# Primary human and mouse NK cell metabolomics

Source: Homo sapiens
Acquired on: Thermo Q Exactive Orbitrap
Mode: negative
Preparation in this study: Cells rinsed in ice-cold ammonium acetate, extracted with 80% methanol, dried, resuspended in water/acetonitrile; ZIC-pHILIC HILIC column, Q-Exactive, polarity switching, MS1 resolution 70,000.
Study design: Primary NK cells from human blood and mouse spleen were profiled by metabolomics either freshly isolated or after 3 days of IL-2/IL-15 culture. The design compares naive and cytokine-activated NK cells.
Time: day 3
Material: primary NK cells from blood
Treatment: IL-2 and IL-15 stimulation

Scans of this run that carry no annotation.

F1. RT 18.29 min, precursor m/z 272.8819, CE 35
LARGE (>50%): 116.9269 | SMALL (<15%): 142.0529 / 122.9308

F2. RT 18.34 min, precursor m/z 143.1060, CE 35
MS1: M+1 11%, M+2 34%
LARGE (>50%): 143.1058 | MEDIUM (15-50%): 76.9896 | SMALL (<15%): 99.0433

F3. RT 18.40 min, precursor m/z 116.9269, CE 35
LARGE (>50%): 116.9268 | MEDIUM (15-50%): 99.9241 | SMALL (<15%): 73.0278

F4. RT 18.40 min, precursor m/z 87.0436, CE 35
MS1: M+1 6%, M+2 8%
LARGE (>50%): 87.0435 | SMALL (<15%): 61.4614 / 52.2219 / 69.9537

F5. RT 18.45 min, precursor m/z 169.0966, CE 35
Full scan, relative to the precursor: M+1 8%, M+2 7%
LARGE (>50%): 169.0965 | SMALL (<15%): 71.0122 / 125.0952 / 83.9186

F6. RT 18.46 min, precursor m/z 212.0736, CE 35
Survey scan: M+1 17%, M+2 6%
LARGE (>50%): 212.0736 | MEDIUM (15-50%): 148.1117 / 63.9608 | SMALL (<15%): 146.0957 / 64.9685

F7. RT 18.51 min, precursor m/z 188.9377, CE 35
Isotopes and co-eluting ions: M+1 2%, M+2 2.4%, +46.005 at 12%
LARGE (>50%): 188.9376 | MEDIUM (15-50%): 56.9943 / 114.9631 | SMALL (<15%): 59.9838 / 148.9605 / 82.9733 / 162.9581 / 99.0410 / 104.9103 / 109.9970 / 185.8120 / 112.9641 / 91.8788

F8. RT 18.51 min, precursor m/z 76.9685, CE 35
LARGE (>50%): 76.9684 | SMALL (<15%): 58.9704 / 59.9658

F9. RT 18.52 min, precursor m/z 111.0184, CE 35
LARGE (>50%): 111.0181 | MEDIUM (15-50%): 79.6662 / 96.9222 / 55.5686

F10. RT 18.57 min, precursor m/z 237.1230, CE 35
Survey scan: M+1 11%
LARGE (>50%): 237.1234 | SMALL (<15%): 193.1331 / 113.0319

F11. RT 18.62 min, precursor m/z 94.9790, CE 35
LARGE (>50%): 76.9684 | MEDIUM (15-50%): 94.9791

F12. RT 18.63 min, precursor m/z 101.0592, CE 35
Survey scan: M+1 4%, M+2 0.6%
LARGE (>50%): 101.0592 | MEDIUM (15-50%): 74.9922 | SMALL (<15%): 56.9944 / 60.9915 / 71.0122 / 52.9464 / 53.9320 / 67.9702
